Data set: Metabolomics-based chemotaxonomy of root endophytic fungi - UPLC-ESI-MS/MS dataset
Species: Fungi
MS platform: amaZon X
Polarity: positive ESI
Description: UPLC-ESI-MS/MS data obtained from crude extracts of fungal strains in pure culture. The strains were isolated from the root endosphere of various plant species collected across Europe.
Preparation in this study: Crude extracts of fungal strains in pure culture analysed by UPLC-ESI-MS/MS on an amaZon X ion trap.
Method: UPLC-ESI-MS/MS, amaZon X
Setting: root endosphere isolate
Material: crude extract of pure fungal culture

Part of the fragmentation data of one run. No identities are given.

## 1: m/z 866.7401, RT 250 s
294.931 16.3, 380.206 15.3, 394.100 13.6, 396.206 24.4, 413.264 15.1, 414.133 43.4, 415.074 16.5, 448.860 19.1, 488.997 15.1, 592.975 13.5, 699.848 13.0, 720.432 74.0, 721.443 100.0, 722.355 74.0, 723.272 25.8, 812.116 13.2, 829.149 24.6, 831.276 12.6, 848.251 15.2, 849.221 21.1, 850.492 24.4, 851.439 13.7

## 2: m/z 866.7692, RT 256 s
413.028 42.1, 413.278 38.0, 415.211 52.6, 510.116 42.3, 514.057 37.5, 524.136 43.9, 526.928 43.4, 582.897 61.1, 613.116 43.4, 720.367 97.7, 721.381 45.0, 722.242 82.7, 722.387 46.7, 783.117 37.0, 786.995 44.5, 821.055 39.4, 848.369 69.5, 849.848 43.6, 850.518 100.0, 851.353 74.0, 851.515 34.9, 866.778 36.5

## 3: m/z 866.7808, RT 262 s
378.134 8.0, 379.135 4.1, 396.133 61.8, 396.319 3.4, 397.172 30.6, 398.131 4.5, 414.186 15.3, 415.166 9.4, 558.293 10.3, 559.312 5.1, 704.360 80.1, 704.629 5.5, 705.403 67.8, 706.367 21.2, 720.379 100.0, 721.329 62.0, 722.352 23.6, 723.322 5.2, 847.184 3.8, 848.453 4.1

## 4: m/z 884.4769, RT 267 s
396.123 4.0, 412.100 4.6, 413.137 4.2, 414.109 10.3, 414.266 4.0, 415.048 3.3, 430.133 4.1, 432.062 6.1, 722.374 31.1, 723.414 12.4, 736.391 3.4, 738.370 33.6, 739.335 19.3, 740.384 38.5, 741.353 4.8, 866.505 50.2, 867.386 19.6, 867.568 7.7, 868.518 8.1, 882.488 100.0, 882.728 5.0, 884.475 89.4

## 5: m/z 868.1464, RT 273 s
396.095 5.5, 413.074 3.1, 414.166 19.4, 415.198 8.3, 597.148 3.2, 720.372 6.4, 721.496 7.6, 722.400 67.4, 723.376 34.9, 724.381 16.7, 850.508 4.7, 866.479 100.0

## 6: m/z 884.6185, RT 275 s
396.111 10.4, 397.219 8.0, 412.153 11.8, 414.165 23.0, 415.138 16.6, 416.185 5.3, 430.067 7.8, 432.121 8.4, 610.102 5.2, 613.053 4.7, 722.368 37.9, 723.399 19.9, 724.441 8.0, 738.394 45.4, 739.368 23.6, 740.435 58.3, 741.387 13.6, 864.366 7.0, 865.476 7.0, 866.493 11.0, 867.248 4.9, 882.509 100.0

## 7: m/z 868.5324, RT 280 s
378.129 61.7, 379.169 16.3, 396.144 17.2, 397.107 4.1, 398.128 5.1, 414.187 30.2, 415.146 8.7, 416.155 22.1, 576.258 4.3, 578.231 3.6, 706.506 3.6, 722.405 89.5, 723.405 71.9, 724.402 100.0, 725.464 17.8, 850.474 55.2, 851.450 22.4, 852.510 7.8, 866.509 31.9

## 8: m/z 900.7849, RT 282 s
368.153 8.8, 382.139 14.2, 384.134 6.8, 385.200 4.6, 396.113 21.0, 397.136 4.5, 412.080 20.9, 413.110 7.3, 480.123 24.3, 481.152 6.3, 540.228 52.1, 541.257 16.4, 542.231 14.6, 543.346 5.1, 738.428 4.7, 866.441 5.5, 868.394 13.2, 869.452 13.4, 882.456 100.0, 883.466 37.5, 884.462 16.1, 898.471 7.5

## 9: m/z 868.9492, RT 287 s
396.155 4.3, 398.117 4.5, 414.161 6.0, 415.151 4.0, 416.191 10.2, 706.380 4.8, 707.412 3.3, 721.518 3.7, 722.422 27.1, 723.439 13.0, 724.421 58.3, 725.429 23.1, 850.463 4.6, 866.497 100.0, 866.684 14.1, 867.430 56.7

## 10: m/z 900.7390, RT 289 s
368.111 16.0, 380.152 26.8, 383.088 11.2, 394.063 15.1, 396.069 49.5, 397.062 27.7, 398.095 17.0, 412.060 18.3, 480.097 25.8, 540.241 60.9, 541.261 12.5, 542.193 11.6, 737.329 11.5, 738.413 13.3, 854.602 38.9, 855.454 33.8, 868.408 30.9, 881.234 11.7, 882.421 100.0, 883.386 56.2, 884.213 12.7, 884.533 12.8

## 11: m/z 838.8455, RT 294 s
380.135 4.5, 381.124 4.0, 398.174 44.3, 399.173 15.5, 560.300 8.9, 561.327 9.5, 562.384 3.0, 692.384 100.0, 693.368 73.8, 694.378 15.8, 706.373 33.5, 707.375 26.2, 708.353 4.1, 836.446 6.9

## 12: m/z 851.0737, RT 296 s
380.292 4.5, 396.151 16.6, 397.242 7.7, 398.200 10.1, 399.174 5.2, 455.866 4.9, 482.074 4.3, 538.897 3.3, 704.435 37.9, 704.776 3.6, 705.413 22.8, 705.656 5.4, 706.468 100.0, 707.430 26.1, 707.580 6.1, 707.951 4.2, 790.178 3.2, 792.379 4.7, 831.311 5.1, 848.514 6.2, 849.515 5.8
